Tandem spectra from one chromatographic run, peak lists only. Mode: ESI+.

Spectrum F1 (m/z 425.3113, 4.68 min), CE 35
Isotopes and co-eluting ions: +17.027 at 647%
73.4436 | 48,
74.5968 | 39,
78.7111 | 41,
85.6364 | 44,
88.8217 | 36,
95.2905 | 47,
95.6455 | 53,
121.0809 | 43,
147.3318 | 53,
147.3391 | 82,
147.3487 | 68,
147.3586 | 100,
147.3682 | 82,
147.3772 | 57,
173.4566 | 67,
182.5074 | 46,
240.1534 | 40

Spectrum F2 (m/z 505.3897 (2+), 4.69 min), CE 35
127.4175 | 11,
133.0855 | 100,
144.4064 | 10,
144.9070 | 10,
163.2146 | 12,
173.4552 | 77,
173.4650 | 53,
177.1116 | 57,
221.1375 | 26,
282.6025 | 13,
293.9999 | 12,
362.2224 | 28,
368.0579 | 14,
486.6853 | 15,
564.3571 | 15,
604.0707 | 14,
663.2083 | 15,
1006.3089 | 16

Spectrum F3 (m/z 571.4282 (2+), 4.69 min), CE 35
117.0905 | 18,
133.0855 | 100,
146.2091 | 10,
155.7086 | 10,
173.4556 | 73,
173.4651 | 39,
177.1117 | 42,
203.4284 | 10,
210.4175 | 10,
221.1379 | 20,
428.7629 | 24,
437.2751 | 11,
455.9375 | 12,
563.4169 | 25,
596.2960 | 11,
861.6717 | 21,
862.6593 | 15,
905.6976 | 14

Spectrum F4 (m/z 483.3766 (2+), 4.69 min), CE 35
133.0854 | 33,
163.7009 | 11,
173.4540 | 46,
173.4635 | 100,
177.1115 | 15,
200.6685 | 11,
230.1299 | 12,
281.9231 | 12,
283.1748 | 21,
284.1786 | 23,
307.2158 | 11,
333.3162 | 12,
340.2078 | 22,
340.9412 | 13,
361.1507 | 11,
386.1627 | 11,
522.2460 | 15,
806.3203 | 14

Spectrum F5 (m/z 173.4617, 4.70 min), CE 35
50.9222 | 87,
58.1700 | 100,
60.4437 | 87,
75.3404 | 96,
76.1420 | 83,
87.3374 | 92,
93.5770 | 85,
104.7460 | 89,
119.5681 | 87,
136.8956 | 93,
141.5820 | 82,
142.5556 | 97

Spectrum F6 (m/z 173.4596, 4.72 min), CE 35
62.2614 | 7,
62.7570 | 7,
66.0680 | 9,
72.1376 | 7,
83.0388 | 7,
116.5111 | 7,
141.7144 | 8,
142.7870 | 7,
173.4566 | 100

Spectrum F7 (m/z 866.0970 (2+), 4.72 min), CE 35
157.9511 | 8,
173.4555 | 100,
173.4649 | 65,
175.9324 | 9,
273.8468 | 11,
275.4341 | 13,
276.1929 | 11,
341.5786 | 11,
507.9339 | 12,
665.8216 | 12,
715.6553 | 12

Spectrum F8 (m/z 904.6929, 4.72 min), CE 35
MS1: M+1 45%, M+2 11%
102.8545 | 40,
117.0402 | 51,
129.9834 | 55,
133.0859 | 80,
139.8363 | 56,
177.9732 | 57,
212.1649 | 74,
377.3221 | 82,
599.1255 | 91,
717.0338 | 100

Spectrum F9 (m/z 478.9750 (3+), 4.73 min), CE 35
133.0857 | 50,
155.7336 | 12,
170.3021 | 12,
173.4517 | 16,
173.4601 | 100,
177.1120 | 36,
181.9379 | 12,
188.2768 | 15,
203.1440 | 14,
207.2233 | 12,
234.2895 | 12,
249.5049 | 13,
355.3158 | 14,
516.6599 | 13,
548.6229 | 15,
802.1943 | 14,
1063.7223 | 14,
1206.3354 | 16

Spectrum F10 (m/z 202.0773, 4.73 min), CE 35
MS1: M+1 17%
84.9948 | 3,
110.0936 | 3,
174.9604 | 3,
202.0774 | 100

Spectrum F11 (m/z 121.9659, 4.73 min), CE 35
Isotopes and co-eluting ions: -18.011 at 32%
52.0815 | 71,
58.9092 | 62,
93.0571 | 100,
118.9370 | 63

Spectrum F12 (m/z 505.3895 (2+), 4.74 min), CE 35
133.0855 | 66,
166.1603 | 10,
173.4530 | 24,
173.4624 | 100,
177.1118 | 38,
199.1245 | 16,
221.1378 | 14,
233.8058 | 9,
251.6569 | 9,
283.1742 | 17,
358.8552 | 11,
362.2245 | 26,
450.8160 | 9,
469.8550 | 10,
528.0276 | 10,
547.3318 | 14,
591.3533 | 10,
759.1037 | 10

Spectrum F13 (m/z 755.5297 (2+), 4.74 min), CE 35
130.7887 | 11,
133.0855 | 54,
141.8275 | 11,
168.9329 | 12,
173.4537 | 57,
173.4638 | 100,
177.1122 | 20,
210.1585 | 13,
239.7404 | 15,
243.5233 | 13,
309.1916 | 16,
405.8116 | 13,
416.7542 | 12,
439.9676 | 12,
550.8829 | 13,
747.5182 | 19,
1114.7922 | 15,
1325.1194 | 15

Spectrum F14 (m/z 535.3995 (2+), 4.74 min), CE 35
133.0855 | 100,
147.3451 | 31,
147.3549 | 49,
147.3639 | 38,
147.3740 | 48,
173.4566 | 36,
177.1111 | 37,
242.2907 | 29,
255.6005 | 29,
318.7910 | 50,
491.4322 | 40,
681.8516 | 32,
785.8125 | 31,
877.6553 | 32,
961.0790 | 32,
1020.1978 | 29,
1036.2721 | 33,
1062.2698 | 30

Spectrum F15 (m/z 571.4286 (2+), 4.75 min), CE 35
133.0856 | 81,
134.0891 | 10,
173.4523 | 20,
173.4614 | 100,
177.1118 | 52,
178.1154 | 12,
191.9962 | 11,
221.1375 | 17,
243.1513 | 11,
243.6530 | 15,
432.9254 | 12,
560.8403 | 11,
681.6879 | 11,
705.9641 | 12,
719.5457 | 11,
814.7697 | 10,
824.0723 | 11,
905.6957 | 14

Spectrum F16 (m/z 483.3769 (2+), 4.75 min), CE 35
133.0854 | 37,
137.9067 | 10,
173.2467 | 10,
173.4562 | 100,
173.4655 | 36,
177.1116 | 25,
188.7945 | 12,
207.9928 | 11,
220.6855 | 11,
283.1753 | 17,
284.1779 | 18,
284.8442 | 14,
328.7718 | 13,
332.4464 | 12,
340.2099 | 13,
359.0525 | 13,
629.7941 | 14,
713.9233 | 14

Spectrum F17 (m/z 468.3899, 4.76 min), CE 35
89.0594 | 100,
99.9588 | 24,
127.1515 | 24,
133.0857 | 49,
147.8754 | 24,
157.1348 | 26,
206.8665 | 22,
235.2531 | 26,
283.1742 | 59,
322.8542 | 27,
349.3623 | 24,
357.4100 | 27,
463.3041 | 27

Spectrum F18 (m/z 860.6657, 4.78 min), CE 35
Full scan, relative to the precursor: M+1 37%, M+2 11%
103.1278 | 38,
104.1007 | 44,
162.0354 | 52,
232.8715 | 57,
242.2893 | 70,
385.7451 | 84,
697.1553 | 64,
732.5220 | 75,
844.6445 | 100

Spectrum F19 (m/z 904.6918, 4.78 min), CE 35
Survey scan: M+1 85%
96.8660 | 30,
133.0856 | 100,
169.0750 | 48,
194.8396 | 41,
217.1130 | 56,
275.3467 | 46,
357.2834 | 50,
367.4201 | 51,
488.2696 | 53,
640.4512 | 59

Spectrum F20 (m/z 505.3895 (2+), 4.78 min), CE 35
133.0856 | 100,
153.9560 | 11,
173.4617 | 31,
177.1117 | 51,
199.1253 | 16,
221.1381 | 35,
275.7746 | 11,
283.1756 | 13,
314.3267 | 12,
362.2237 | 20,
448.1772 | 12,
455.5820 | 12,
459.2787 | 14,
499.0382 | 12,
503.3055 | 14,
591.3542 | 15,
624.7704 | 13,
945.1909 | 13

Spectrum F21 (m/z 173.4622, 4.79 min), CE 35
52.0059 | 24,
54.3224 | 32,
54.7899 | 26,
73.4022 | 26,
86.3709 | 29,
116.4929 | 33,
142.7785 | 31,
173.4623 | 100

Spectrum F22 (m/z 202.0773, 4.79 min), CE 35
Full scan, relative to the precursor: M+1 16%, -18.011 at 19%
52.0834 | 3,
111.8660 | 3,
119.9175 | 4,
181.9553 | 3,
202.0773 | 100

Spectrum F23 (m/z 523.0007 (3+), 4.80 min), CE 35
133.0855 | 100,
173.4544 | 56,
173.4644 | 74,
177.1120 | 20,
239.1498 | 19,
253.2114 | 16,
254.5337 | 16,
280.9541 | 17,
283.1750 | 17,
366.9536 | 19,
490.8413 | 18,
534.6900 | 16,
541.7621 | 19,
571.9735 | 16,
634.8875 | 18,
723.8168 | 19,
812.3206 | 19,
825.2836 | 17

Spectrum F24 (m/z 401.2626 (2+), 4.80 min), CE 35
89.0594 | 11,
133.0853 | 15,
173.4610 | 100,
177.1116 | 12,
196.4944 | 9,
216.3078 | 9,
244.4458 | 9,
260.7020 | 9,
269.5012 | 10,
274.9247 | 10,
301.7061 | 9,
317.6682 | 10,
319.1010 | 10,
342.6020 | 10,
363.1425 | 12,
411.7219 | 11,
686.8810 | 11,
723.4267 | 11

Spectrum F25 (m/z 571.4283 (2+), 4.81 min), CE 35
117.0904 | 18,
133.0856 | 100,
134.0891 | 11,
155.0980 | 12,
173.4539 | 40,
173.4631 | 92,
177.1118 | 41,
199.1250 | 18,
221.1377 | 18,
238.3002 | 14,
275.1452 | 14,
563.4195 | 29,
669.0483 | 12,
675.0908 | 13,
721.0811 | 14,
756.3940 | 13,
815.8309 | 12,
919.5778 | 15

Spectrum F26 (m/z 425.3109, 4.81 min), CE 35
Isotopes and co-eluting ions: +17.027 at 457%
89.0595 | 100,
136.9604 | 75,
207.8712 | 68,
239.1485 | 98,
275.3022 | 72,
279.7686 | 79,
327.2311 | 69,
381.2591 | 65

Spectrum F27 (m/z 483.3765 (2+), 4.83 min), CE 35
119.2464 | 12,
120.9849 | 11,
129.1172 | 10,
133.0855 | 72,
133.0903 | 12,
152.5793 | 12,
170.7688 | 11,
173.4539 | 48,
173.4635 | 100,
177.1117 | 21,
262.4489 | 13,
269.8620 | 14,
283.1743 | 18,
340.2083 | 19,
451.6079 | 15,
503.3090 | 15,
876.5518 | 15,
919.3204 | 15

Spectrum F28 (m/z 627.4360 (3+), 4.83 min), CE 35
151.6419 | 36,
153.3119 | 37,
173.4600 | 100,
184.7449 | 39,
197.0573 | 43,
279.6765 | 49,
315.0002 | 52,
388.0346 | 52,
400.7292 | 50,
426.0684 | 42,
460.8205 | 48,
462.9566 | 50,
714.9380 | 51,
911.3968 | 48,
968.1878 | 49,
1118.6566 | 60

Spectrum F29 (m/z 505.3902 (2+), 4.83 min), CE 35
102.0672 | 10,
104.5184 | 10,
105.5257 | 7,
119.9277 | 9,
120.4013 | 7,
126.2104 | 8,
127.0893 | 10,
128.7581 | 8,
133.0855 | 96,
173.4536 | 43,
173.4632 | 100,
177.1115 | 44,
181.1673 | 11,
221.1374 | 20,
362.2223 | 25,
385.3733 | 14,
476.9991 | 12,
572.9990 | 14

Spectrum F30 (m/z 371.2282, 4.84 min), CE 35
63.6576 | 52,
69.6811 | 45,
72.6668 | 49,
76.5336 | 42,
88.2020 | 44,
89.0596 | 100,
102.3846 | 40,
104.4369 | 45,
127.4619 | 45,
133.0855 | 69,
139.5586 | 47,
147.3403 | 60,
147.3506 | 66,
147.3593 | 88,
147.3700 | 44,
147.3799 | 53,
173.4612 | 90,
268.7032 | 45

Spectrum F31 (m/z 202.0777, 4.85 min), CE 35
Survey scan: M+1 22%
64.6548 | 3,
65.6563 | 3,
78.5274 | 3,
92.4784 | 3,
101.6242 | 4,
119.2841 | 4,
126.5111 | 3,
136.8345 | 3,
137.6433 | 3,
150.7667 | 3,
173.4600 | 8,
184.1006 | 3,
202.0773 | 100

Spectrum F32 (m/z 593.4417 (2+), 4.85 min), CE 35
133.0856 | 100,
147.3421 | 59,
147.3524 | 65,
147.3618 | 74,
147.3711 | 60,
147.3817 | 43,
173.4598 | 94,
221.1384 | 48,
246.9645 | 41,
254.4880 | 54,
300.5371 | 42,
316.2138 | 44,
475.8876 | 46,
668.5303 | 43,
692.3378 | 43,
1102.7009 | 49,
1124.1804 | 51,
1162.5790 | 61

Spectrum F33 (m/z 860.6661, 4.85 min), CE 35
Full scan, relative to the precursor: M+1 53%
99.0822 | 30,
102.0004 | 30,
104.9777 | 29,
107.0379 | 28,
118.1314 | 40,
133.0857 | 100,
214.1637 | 57,
216.7694 | 53,
496.2314 | 58,
844.6390 | 62

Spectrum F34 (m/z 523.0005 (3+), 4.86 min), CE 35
133.0855 | 51,
159.2063 | 9,
173.4574 | 100,
177.1118 | 23,
199.1246 | 29,
212.9219 | 11,
221.1370 | 16,
246.1952 | 11,
284.8792 | 12,
345.5743 | 13,
370.2855 | 15,
510.4001 | 12,
1341.2593 | 15

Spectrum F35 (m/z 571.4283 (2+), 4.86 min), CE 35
130.4522 | 10,
133.0855 | 100,
150.5107 | 11,
156.5950 | 11,
173.4604 | 40,
177.1116 | 53,
199.1246 | 21,
209.0155 | 11,
242.5953 | 11,
247.8304 | 12,
260.1383 | 12,
393.1727 | 13,
437.2758 | 13,
480.2390 | 16,
563.4143 | 20,
593.9814 | 13,
610.7338 | 13,
1088.7781 | 14

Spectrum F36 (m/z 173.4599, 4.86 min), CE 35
52.9452 | 77,
103.8847 | 83,
105.0142 | 95,
166.8127 | 100

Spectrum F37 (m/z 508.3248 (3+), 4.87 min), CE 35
133.0855 | 56,
147.3456 | 18,
147.3544 | 30,
147.3636 | 23,
147.3739 | 23,
147.3914 | 12,
153.7183 | 12,
172.0799 | 13,
173.4570 | 31,
173.4648 | 16,
177.1115 | 38,
178.3343 | 13,
179.1222 | 12,
198.9326 | 14,
221.1380 | 34,
420.8752 | 15,
491.4303 | 100,
492.4331 | 31

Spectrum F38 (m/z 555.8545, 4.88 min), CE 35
89.0594 | 100,
90.9490 | 15,
133.0857 | 62,
177.1121 | 30,
211.9749 | 12,
248.8164 | 16,
452.0478 | 12,
503.5931 | 12

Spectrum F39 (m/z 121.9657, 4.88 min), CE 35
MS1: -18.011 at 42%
56.1856 | 67,
93.0571 | 100

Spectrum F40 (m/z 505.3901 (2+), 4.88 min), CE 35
133.0855 | 60,
134.0892 | 7,
139.6718 | 6,
173.4605 | 100,
177.1117 | 37,
199.1250 | 7,
201.6901 | 7,
221.1386 | 14,
271.8797 | 7,
283.1747 | 11,
362.2221 | 31,
365.2339 | 7,
371.4688 | 8,
534.7377 | 8,
547.3307 | 10,
592.3585 | 10,
667.9365 | 7,
1004.9254 | 8

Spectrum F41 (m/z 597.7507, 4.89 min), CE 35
89.0594 | 100,
117.9988 | 33,
133.0857 | 83,
264.1138 | 29,
309.0601 | 35

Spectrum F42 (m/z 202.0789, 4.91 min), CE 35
62.8842 | 3,
71.8785 | 3,
190.9721 | 3,
202.0773 | 100

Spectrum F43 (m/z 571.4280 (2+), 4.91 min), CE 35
117.0905 | 13,
133.0856 | 100,
173.4557 | 67,
173.4652 | 30,
177.1119 | 33,
199.1248 | 12,
199.6266 | 13,
219.5358 | 12,
221.1380 | 30,
221.6400 | 14,
235.7251 | 11,
277.1070 | 12,
333.2068 | 13,
341.3429 | 12,
341.8022 | 12,
406.7566 | 12,
573.3538 | 12,
949.7175 | 14

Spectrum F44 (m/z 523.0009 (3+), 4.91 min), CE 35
133.0855 | 60,
173.4602 | 100,
177.1125 | 11,
199.1247 | 13,
209.5655 | 11,
221.1384 | 14,
239.8737 | 11,
263.9297 | 11,
264.1268 | 10,
266.3061 | 11,
336.4002 | 12,
473.7748 | 13,
572.0057 | 12,
641.1198 | 12,
816.7206 | 12,
1103.5267 | 13,
1254.9727 | 13,
1476.4877 | 14

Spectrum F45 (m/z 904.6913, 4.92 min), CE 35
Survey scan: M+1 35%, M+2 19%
133.0854 | 100,
168.2119 | 62,
171.9601 | 55,
177.1118 | 58,
264.1369 | 56,
342.6690 | 66,
451.8297 | 61,
515.4633 | 68,
691.1053 | 65

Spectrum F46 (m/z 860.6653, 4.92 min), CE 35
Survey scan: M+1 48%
104.9687 | 29,
109.9028 | 27,
133.0855 | 100,
148.1486 | 35,
166.0129 | 47,
407.9448 | 51,
607.7300 | 48,
768.6658 | 49,
842.3923 | 51

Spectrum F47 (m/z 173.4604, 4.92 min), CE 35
59.6595 | 14,
73.9399 | 12,
77.1534 | 12,
88.2781 | 13,
106.9158 | 13,
119.2818 | 14,
131.0247 | 15,
133.2217 | 13,
173.4623 | 100

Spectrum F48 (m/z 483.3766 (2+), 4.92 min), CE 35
105.8356 | 7,
106.0827 | 7,
107.8379 | 7,
122.5802 | 7,
123.5218 | 6,
125.7386 | 6,
133.0855 | 39,
141.3587 | 8,
173.4599 | 100,
182.6078 | 10,
198.0897 | 10,
221.1382 | 12,
284.1777 | 13,
389.8426 | 11,
393.3524 | 10,
431.1067 | 11,
547.3325 | 11,
626.5226 | 11

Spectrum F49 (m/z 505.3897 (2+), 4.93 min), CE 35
133.0856 | 88,
142.1237 | 11,
173.4576 | 100,
177.1118 | 63,
197.8975 | 10,
199.1243 | 20,
221.1380 | 37,
244.8916 | 10,
292.6108 | 11,
308.2325 | 11,
362.2221 | 37,
368.3388 | 13,
371.0534 | 12,
409.0599 | 12,
525.3441 | 12,
607.9666 | 15,
626.6995 | 12,
670.5035 | 13

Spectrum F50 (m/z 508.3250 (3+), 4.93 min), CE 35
133.0855 | 90,
149.4589 | 16,
173.4539 | 34,
173.4632 | 100,
177.1117 | 57,
199.1244 | 16,
221.1370 | 21,
225.4720 | 16,
239.1487 | 24,
240.6520 | 17,
243.1513 | 18,
467.2267 | 17,
473.8736 | 16,
491.4308 | 87,
630.2172 | 20,
736.3948 | 20,
860.4637 | 17,
1307.0458 | 20

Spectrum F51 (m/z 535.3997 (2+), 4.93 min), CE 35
108.5134 | 11,
133.0854 | 59,
133.5077 | 11,
141.9969 | 12,
145.5460 | 12,
173.4570 | 100,
192.1279 | 13,
234.8690 | 16,
243.4046 | 14,
279.9521 | 16,
284.4768 | 14,
363.7892 | 28,
381.7995 | 26,
398.9052 | 14,
408.7871 | 24,
426.7982 | 27,
471.7957 | 44,
489.8061 | 41

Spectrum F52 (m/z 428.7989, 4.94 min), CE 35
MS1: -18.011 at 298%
114.1377 | 98,
228.2200 | 100,
236.9961 | 87,
312.8000 | 91,
404.8390 | 97

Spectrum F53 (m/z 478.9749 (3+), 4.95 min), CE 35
133.0854 | 47,
173.4545 | 79,
173.4641 | 100,
177.1119 | 19,
190.6890 | 13,
214.5935 | 14,
221.1378 | 27,
226.6564 | 15,
268.4449 | 14,
279.2957 | 13,
543.9481 | 14,
616.4630 | 20,
790.9347 | 16,
945.4732 | 17,
979.8367 | 17,
979.9520 | 16,
1135.6412 | 18,
1220.4790 | 16

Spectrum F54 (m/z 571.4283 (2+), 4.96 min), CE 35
133.0856 | 85,
133.6272 | 9,
148.7939 | 9,
173.4591 | 100,
177.1117 | 47,
178.1151 | 10,
202.2419 | 11,
221.1381 | 32,
253.2089 | 11,
418.0801 | 10,
428.7619 | 24,
434.1987 | 14,
497.1579 | 10,
526.0344 | 11,
680.4174 | 12,
724.4384 | 13,
861.6685 | 13,
905.6960 | 12

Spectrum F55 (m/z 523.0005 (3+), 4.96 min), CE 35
133.0856 | 37,
137.5265 | 8,
165.9381 | 9,
173.4535 | 22,
173.4620 | 100,
177.1120 | 29,
182.5892 | 15,
185.1841 | 11,
221.1379 | 22,
242.8790 | 12,
245.4167 | 11,
295.7150 | 10,
344.5337 | 13,
559.4255 | 12

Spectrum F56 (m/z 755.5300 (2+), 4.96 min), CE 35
133.0856 | 61,
134.0886 | 13,
143.7130 | 12,
150.7043 | 12,
171.7352 | 15,
172.4606 | 12,
173.4542 | 61,
173.4637 | 100,
177.1118 | 29,
178.1368 | 14,
197.9016 | 13,
261.2487 | 22,
265.1126 | 16,
279.5829 | 15,
707.7385 | 16,
733.0154 | 16,
960.5981 | 16

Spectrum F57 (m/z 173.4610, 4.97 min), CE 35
78.1085 | 81,
125.0536 | 96,
126.9416 | 100,
164.0742 | 87

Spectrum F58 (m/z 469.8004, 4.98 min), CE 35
89.0594 | 100,
113.0221 | 23,
133.0854 | 71,
177.1119 | 36,
249.0927 | 26,
391.6667 | 24,
461.1219 | 27

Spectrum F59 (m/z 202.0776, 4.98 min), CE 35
67.5433 | 3,
71.9680 | 4,
108.3180 | 3,
117.0135 | 3,
173.4596 | 59,
202.0772 | 100

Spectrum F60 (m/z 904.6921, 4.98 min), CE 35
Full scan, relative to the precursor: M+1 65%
94.0904 | 28,
114.8824 | 35,
133.0856 | 100,
136.0646 | 35,
153.1467 | 37,
239.8630 | 52,
332.1923 | 51,
410.6642 | 59,
603.0607 | 57,
778.4852 | 54,
888.6664 | 78

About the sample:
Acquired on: Obitrap ID-X Tribrid
Method: HILIC, positive ESI, metabolomics
Run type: blank
Dataset: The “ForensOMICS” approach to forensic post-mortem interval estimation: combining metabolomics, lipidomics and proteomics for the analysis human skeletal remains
